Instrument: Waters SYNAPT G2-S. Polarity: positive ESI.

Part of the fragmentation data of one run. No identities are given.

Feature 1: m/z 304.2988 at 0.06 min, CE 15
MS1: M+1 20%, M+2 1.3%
(102.1242,4),(113.8949,4),(122.1271,4),(150.0894,7),(164.9500,6),(184.8181,5),(203.8571,4),(205.0766,5),(210.2037,6),(212.2357,100),(213.0069,8),(213.2390,15),(240.9433,5),(246.1829,10),(246.2185,4),(246.8864,5),(250.9670,12),(257.1355,4),(265.0191,5),(266.9944,5),(267.0023,13),(270.8437,5),(272.3042,5),(284.2179,5),(290.1750,6),(293.0382,8),(299.9958,7),(304.2965,85)

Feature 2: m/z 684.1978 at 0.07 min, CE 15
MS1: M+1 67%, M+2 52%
(147.0657,24),(149.0470,4),(207.0319,30),(208.0333,9),(209.0118,4),(221.0842,30),(222.0827,7),(266.9982,27),(268.0000,5),(281.0440,7),(281.0525,18),(283.0511,5),(324.9843,14),(325.9877,5),(341.0168,100),(342.0167,36),(343.0145,25),(355.0688,33),(356.0658,10),(357.0683,4),(400.9844,13),(401.9838,4),(415.0340,4),(429.0872,42),(430.0858,17),(431.0842,11),(432.0870,5),(684.1954,12)

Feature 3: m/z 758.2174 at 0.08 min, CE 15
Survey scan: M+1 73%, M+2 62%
(147.0658,19),(149.0442,6),(207.0318,14),(208.0330,5),(221.0835,15),(265.0225,4),(266.9977,10),(281.0500,100),(282.0505,21),(283.0474,12),(283.0563,4),(299.0582,4),(324.9844,5),(326.9650,18),(327.9651,5),(341.0165,37),(342.0167,11),(343.0151,8),(355.0677,18),(356.0701,5),(415.0328,17),(416.0378,7),(429.0808,6),(429.0889,11),(430.0863,4),(503.1065,11),(504.1060,6),(758.2173,9)

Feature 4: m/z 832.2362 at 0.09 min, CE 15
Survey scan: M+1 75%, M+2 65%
(147.0662,12),(148.0685,5),(149.0462,4),(207.0323,19),(208.0331,4),(221.0837,41),(222.0835,11),(223.0816,5),(266.9977,32),(267.9996,16),(268.9941,4),(281.0509,72),(282.0521,12),(282.0599,3),(283.0489,3),(324.9863,3),(326.9698,8),(341.0150,26),(342.0122,5),(355.0693,100),(356.0694,33),(357.0671,19),(400.9845,11),(401.9812,3),(402.9815,4),(415.0375,9),(429.0866,10),(832.2332,13)

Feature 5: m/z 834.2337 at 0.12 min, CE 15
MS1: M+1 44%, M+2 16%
(147.0647,32),(149.0449,19),(207.0325,27),(221.0846,69),(222.0822,21),(222.0911,12),(266.9964,30),(267.0042,14),(281.0492,63),(281.0546,22),(282.0493,51),(283.0469,25),(283.0579,11),(327.9658,14),(341.0196,22),(342.0200,19),(343.0139,10),(355.0685,100),(356.0703,81),(357.0661,47),(358.0703,19),(379.7065,14),(415.0361,17),(416.0329,11),(430.0859,14),(431.0894,12),(781.2853,13),(834.2353,28)

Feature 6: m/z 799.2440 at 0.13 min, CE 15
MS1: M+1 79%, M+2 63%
(176.8746,89),(181.9006,53),(317.8075,51),(369.7855,60),(405.3307,47),(454.8488,61),(476.3372,47),(507.3745,47),(508.7213,45),(514.4095,69),(536.7628,59),(547.3626,41),(553.4319,39),(580.8885,47),(582.9651,97),(587.8809,52),(600.5444,43),(643.3732,44),(667.9902,83),(669.1773,55),(684.9637,53),(691.6574,43),(711.7117,100),(721.2263,41),(754.4453,41),(774.8477,48),(785.1755,84),(797.3295,51)

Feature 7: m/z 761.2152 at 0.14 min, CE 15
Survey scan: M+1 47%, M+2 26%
(147.0669,40),(149.0460,12),(149.0629,11),(207.0298,29),(207.0353,17),(221.0845,70),(222.0880,13),(268.9912,17),(281.0477,97),(282.0468,38),(282.0542,32),(283.0489,100),(326.9688,12),(341.0163,61),(342.0187,64),(343.0031,10),(343.0151,42),(345.0158,11),(357.0585,13),(357.0705,20),(358.0689,11),(415.0381,15),(417.0320,25),(431.0783,15),(504.0963,11),(505.1041,53),(507.1061,17),(761.2173,29)

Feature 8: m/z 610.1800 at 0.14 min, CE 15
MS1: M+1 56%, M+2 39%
(147.0652,22),(149.0432,13),(207.0339,10),(221.0846,30),(222.0842,8),(223.0807,7),(250.9655,4),(265.0184,6),(266.9978,50),(268.9952,4),(281.0504,44),(282.0463,6),(282.0541,3),(326.9616,7),(355.0690,100),(356.0699,37),(357.0693,13),(358.0666,4),(384.9520,5),(400.9792,10),(400.9915,4),(401.9830,11),(433.2008,6),(610.1815,6)

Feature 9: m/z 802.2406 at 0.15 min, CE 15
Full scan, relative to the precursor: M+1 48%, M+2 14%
(114.8928,18),(116.8903,18),(119.9594,41),(162.9001,20),(168.1318,22),(275.8010,25),(327.2011,20),(338.1749,22),(347.3337,18),(388.4293,24),(448.9973,17),(457.6652,17),(462.7885,27),(513.4116,18),(535.6292,25),(568.1616,21),(581.8976,18),(614.5773,100),(627.2282,25),(632.3779,25),(638.4357,67),(656.2760,20),(659.0728,18),(665.4338,54),(760.1941,20),(774.6543,40),(775.6620,50),(799.7422,42)

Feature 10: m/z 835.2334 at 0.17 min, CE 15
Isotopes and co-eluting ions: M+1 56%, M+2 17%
(207.0321,40),(208.0330,20),(221.0779,15),(221.0871,32),(222.0833,20),(223.0776,15),(223.0844,17),(266.9971,24),(268.9931,22),(281.0493,96),(282.0509,51),(283.0401,23),(283.0496,50),(284.0460,19),(341.0159,28),(342.0182,40),(343.0148,24),(355.0681,100),(356.0677,88),(357.0614,40),(357.0687,55),(358.0648,32),(358.7526,23),(401.9775,19),(416.0374,16),(452.9529,17),(594.5513,15),(835.2235,42)

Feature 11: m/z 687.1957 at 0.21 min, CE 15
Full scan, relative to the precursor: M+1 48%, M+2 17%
(147.0655,19),(149.0443,16),(207.0335,10),(208.0357,18),(209.0275,25),(221.0895,12),(222.0802,11),(223.0812,21),(266.9913,11),(266.9996,30),(267.9974,14),(268.9938,12),(341.0178,54),(342.0124,17),(342.0193,22),(343.0150,100),(344.0095,21),(345.0159,11),(355.0723,11),(356.0755,17),(357.0699,32),(361.0235,13),(402.9789,17),(429.0839,18),(430.0858,27),(431.0865,24),(433.0836,11),(687.1926,16)

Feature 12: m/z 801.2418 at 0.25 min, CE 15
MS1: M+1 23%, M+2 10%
(137.8480,49),(153.0929,72),(179.2062,43),(228.8853,100),(264.8805,80),(306.3547,45),(323.8221,43),(329.3033,47),(371.9892,45),(396.1962,40),(415.7173,42),(435.2778,46),(484.3172,53),(499.2567,61),(520.1061,63),(540.8671,59),(569.9400,64),(574.3646,56),(622.9877,41),(628.1863,42),(656.6097,43),(707.0245,41),(721.9310,44),(723.8094,47),(754.3878,44),(759.2178,45),(767.1866,73),(772.6329,44)

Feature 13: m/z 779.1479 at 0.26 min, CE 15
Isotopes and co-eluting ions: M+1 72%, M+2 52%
(153.1684,15),(237.2513,11),(321.1308,11),(386.7080,11),(432.9449,10),(436.8503,11),(450.4777,15),(502.5904,13),(502.6693,16),(517.0730,21),(520.2894,9),(533.4566,12),(554.4131,13),(589.3127,12),(597.6364,14),(608.5322,11),(625.3265,11),(626.4890,11),(627.0908,14),(630.4713,10),(633.0152,10),(642.4912,22),(654.6291,11),(697.2726,14),(715.6204,12),(747.8360,17),(779.1385,67),(779.1566,100)

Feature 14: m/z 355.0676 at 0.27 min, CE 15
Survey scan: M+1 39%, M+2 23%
(107.0574,22),(177.1030,21),(198.1043,28),(199.0209,23),(203.9436,21),(223.9335,49),(243.0997,31),(246.1622,25),(250.9703,60),(252.9638,81),(255.1811,25),(256.2211,23),(266.9916,62),(267.0003,100),(268.0001,26),(268.0052,21),(269.0018,23),(270.9734,24),(279.0912,24),(280.9211,26),(296.1300,44),(296.2976,21),(298.0256,20),(299.0732,21),(324.9787,30),(324.9872,27),(326.9610,30),(326.9825,24)

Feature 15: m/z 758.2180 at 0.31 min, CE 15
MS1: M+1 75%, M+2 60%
(147.0660,14),(148.0643,4),(149.0464,5),(207.0315,12),(221.0835,23),(222.0851,5),(266.9980,8),(281.0506,100),(282.0510,21),(283.0456,13),(299.0598,4),(300.0601,4),(326.9660,13),(341.0170,41),(342.0159,16),(355.0702,21),(356.0682,6),(357.0646,4),(393.2467,22),(415.0344,19),(416.0334,7),(417.0323,7),(429.0820,5),(429.0918,9),(430.0905,5),(503.1040,15),(504.1091,4),(758.2161,13)

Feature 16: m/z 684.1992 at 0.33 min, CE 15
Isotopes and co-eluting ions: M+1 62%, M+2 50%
(147.0657,20),(149.0450,6),(207.0326,26),(208.0333,9),(221.0844,47),(222.0852,13),(266.9986,25),(267.0047,7),(268.0009,9),(281.0504,30),(282.0529,9),(285.0097,5),(324.9844,16),(325.9881,5),(341.0176,100),(342.0170,31),(343.0155,23),(344.0150,5),(355.0684,35),(356.0691,12),(357.0670,14),(359.0269,5),(400.9831,15),(429.0854,47),(430.0814,10),(430.0904,16),(431.0824,7),(684.1994,14)

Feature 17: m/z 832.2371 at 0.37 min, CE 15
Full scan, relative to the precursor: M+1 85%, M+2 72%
(147.0658,14),(149.0450,6),(207.0328,10),(208.0315,4),(221.0844,40),(222.0859,7),(223.0840,5),(266.9981,19),(267.9953,8),(281.0503,77),(282.0544,9),(283.0465,7),(295.1026,4),(326.9634,8),(341.0182,27),(342.0183,6),(343.0164,5),(355.0689,100),(356.0702,27),(357.0576,5),(357.0651,21),(400.9820,7),(415.0357,8),(429.0872,10),(430.0890,4),(503.1083,4),(504.1013,7),(832.2477,10)

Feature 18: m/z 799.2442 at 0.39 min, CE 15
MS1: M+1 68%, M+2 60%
(108.9703,54),(178.1646,53),(191.8637,74),(231.2427,66),(265.8854,54),(372.7747,52),(374.4226,56),(396.2767,99),(418.8949,100),(488.1073,58),(505.2964,96),(524.4678,70),(529.2513,58),(544.0180,58),(563.9337,55),(574.5458,75),(594.9695,53),(626.3642,63),(626.4490,57),(632.0572,54),(637.9385,52),(654.0052,76),(659.4500,74),(698.2320,52),(719.5575,54),(725.5795,76),(728.8888,69),(740.5117,57)

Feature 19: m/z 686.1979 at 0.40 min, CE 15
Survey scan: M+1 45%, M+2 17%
(147.0669,23),(207.0306,55),(208.0314,21),(221.0825,56),(222.0853,19),(266.9983,16),(267.9955,17),(268.9970,19),(281.0473,32),(282.0506,16),(283.0476,15),(325.9866,22),(341.0170,100),(342.0175,90),(343.0140,64),(343.0240,23),(344.0142,20),(345.0078,13),(355.0665,34),(355.0759,13),(356.0664,21),(357.0709,29),(401.9845,16),(429.0871,50),(430.0871,61),(431.0853,67),(686.1922,16),(686.2053,24)

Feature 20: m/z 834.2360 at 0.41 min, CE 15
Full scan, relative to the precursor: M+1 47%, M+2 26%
(147.0635,14),(147.0676,15),(148.0653,13),(207.0300,23),(221.0834,61),(222.0866,10),(223.0808,22),(245.9910,9),(266.9977,42),(267.9967,24),(281.0518,71),(282.0518,49),(283.0482,13),(299.0628,9),(328.9641,8),(341.0160,11),(342.0149,14),(342.0236,9),(343.0170,11),(355.0686,100),(356.0700,78),(357.0652,38),(357.0740,14),(401.9819,10),(416.0354,9),(430.0851,10),(505.1003,8),(834.2341,30)

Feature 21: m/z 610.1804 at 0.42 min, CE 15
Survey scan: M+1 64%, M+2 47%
(147.0663,10),(149.0455,15),(207.0324,4),(221.0836,45),(222.0831,4),(222.0895,5),(250.9679,6),(265.0192,12),(266.9987,71),(267.9977,27),(268.9978,12),(281.0509,65),(282.0501,12),(283.0464,9),(285.0064,5),(326.9683,8),(327.9658,6),(355.0672,100),(356.0682,39),(357.0609,10),(357.0703,17),(358.0703,5),(385.9475,4),(400.9849,17),(415.0310,6),(445.2855,5),(446.3264,4),(610.1795,13)

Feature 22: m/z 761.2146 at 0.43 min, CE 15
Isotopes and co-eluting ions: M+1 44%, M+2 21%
(122.9183,10),(147.0650,26),(207.0322,23),(209.0273,10),(221.0788,12),(221.0834,34),(222.0873,26),(223.0837,15),(266.9965,13),(268.9962,11),(281.0509,100),(282.0530,63),(283.0474,56),(284.0429,11),(285.0452,11),(341.0163,41),(342.0177,28),(343.0142,37),(355.0727,9),(356.0699,10),(357.0620,9),(359.0685,13),(417.0281,15),(430.0892,15),(431.0837,28),(432.0898,9),(504.1055,19),(761.2167,13)

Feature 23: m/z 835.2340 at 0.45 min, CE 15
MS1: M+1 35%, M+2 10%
(147.0641,51),(207.0302,25),(208.0334,16),(209.0371,20),(221.0840,48),(222.0791,14),(222.0853,21),(223.0787,16),(266.9935,22),(267.0014,24),(268.0006,33),(281.0527,86),(282.0505,25),(283.0471,58),(327.2963,15),(344.0192,17),(355.0698,100),(356.0699,62),(357.0653,55),(357.0774,30),(358.0672,26),(401.9841,15),(417.0359,21),(431.0879,14),(497.0493,25),(564.5001,19),(835.2269,15),(835.2432,29)

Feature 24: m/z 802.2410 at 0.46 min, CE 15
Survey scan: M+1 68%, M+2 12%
(112.8964,42),(167.1373,100),(277.7973,40),(299.1037,29),(325.7430,42),(431.4772,41),(448.3515,36),(458.3082,67),(481.7379,75),(481.8869,62),(519.4264,28),(539.1862,34),(547.6121,29),(581.2290,35),(636.0689,28),(637.8919,28),(640.6101,37),(655.7892,43),(662.1883,33),(679.6006,36),(692.0118,35),(721.4791,62),(738.3455,53),(748.9391,29),(749.5779,29),(766.2383,33),(786.5811,44),(800.3631,32)

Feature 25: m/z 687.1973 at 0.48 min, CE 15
(147.0651,36),(149.0445,19),(207.0315,38),(208.0298,25),(209.0290,24),(221.0834,40),(222.0821,22),(223.0840,39),(266.9942,24),(267.0011,17),(268.9949,16),(281.0485,25),(283.0521,19),(341.0174,73),(342.0134,44),(342.0206,17),(343.0080,36),(343.0152,100),(344.0119,36),(344.0187,25),(355.0668,27),(357.0683,20),(358.0644,16),(402.9802,21),(429.0872,17),(431.0816,44),(432.0879,34),(687.2007,31)

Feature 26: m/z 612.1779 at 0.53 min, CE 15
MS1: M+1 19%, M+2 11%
(147.0687,13),(194.8930,14),(209.0320,20),(221.0832,13),(222.0876,25),(223.0832,26),(239.0919,22),(266.0238,13),(266.9955,19),(267.0009,36),(267.9960,41),(268.9970,32),(269.9975,15),(272.3170,30),(281.0475,57),(282.0561,16),(283.0486,28),(285.0430,13),(355.0709,51),(356.0684,100),(357.0561,17),(357.0655,52),(400.9898,14),(402.9792,21),(431.4379,19),(462.2283,14),(473.2745,15),(554.5604,13)

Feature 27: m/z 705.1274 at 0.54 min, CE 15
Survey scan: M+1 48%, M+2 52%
(111.9352,15),(112.8940,17),(135.0838,16),(240.8469,10),(266.9982,10),(267.9993,11),(360.8792,12),(395.7685,13),(436.2265,17),(451.7971,11),(456.9742,12),(501.3950,9),(510.5535,10),(534.1891,11),(544.2219,10),(546.8843,11),(560.6035,13),(588.2070,17),(600.1994,10),(608.8820,11),(615.0866,11),(641.7535,9),(663.2012,11),(667.5587,11),(681.5074,13),(689.0762,12),(705.1177,49),(705.1334,100)

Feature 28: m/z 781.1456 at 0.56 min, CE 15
(135.0811,6),(154.8506,19),(156.1729,9),(192.0358,12),(219.2132,9),(234.9804,7),(247.2402,10),(263.2367,6),(270.8084,5),(310.8235,96),(337.2351,8),(369.8069,12),(423.8542,11),(428.3694,7),(464.6658,11),(476.0081,12),(509.4559,31),(523.4706,15),(535.4674,9),(537.4811,40),(614.5908,6),(627.2998,7),(646.5314,12),(707.7200,8),(726.4409,6),(757.0578,7),(767.9341,9),(781.1536,100)

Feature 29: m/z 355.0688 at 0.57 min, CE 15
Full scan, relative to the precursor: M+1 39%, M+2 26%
(147.0654,38),(168.0784,32),(178.9663,22),(187.9949,20),(204.0774,25),(206.9951,45),(250.9621,21),(251.9706,24),(253.9477,17),(253.9929,46),(264.9843,20),(266.9978,40),(267.1161,36),(267.9992,28),(268.2958,20),(268.9946,17),(295.2363,40),(296.2940,17),(296.9188,16),(299.2469,18),(299.6819,20),(322.2587,25),(324.9902,100),(326.9715,44),(327.0062,40),(339.0348,17),(340.1883,31),(341.0186,38)

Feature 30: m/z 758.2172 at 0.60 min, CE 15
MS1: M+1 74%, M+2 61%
(147.0654,24),(149.0443,10),(207.0322,18),(208.0332,4),(221.0840,27),(266.9995,8),(281.0502,100),(282.0504,28),(283.0471,13),(324.9865,5),(326.9659,17),(341.0169,40),(342.0164,16),(343.0114,6),(343.0199,6),(355.0678,15),(359.0217,4),(415.0354,18),(416.0357,8),(417.0313,5),(429.0872,11),(431.0905,5),(503.1013,13),(503.1115,4),(504.1077,7),(505.1063,4),(758.2118,7),(758.2272,5)
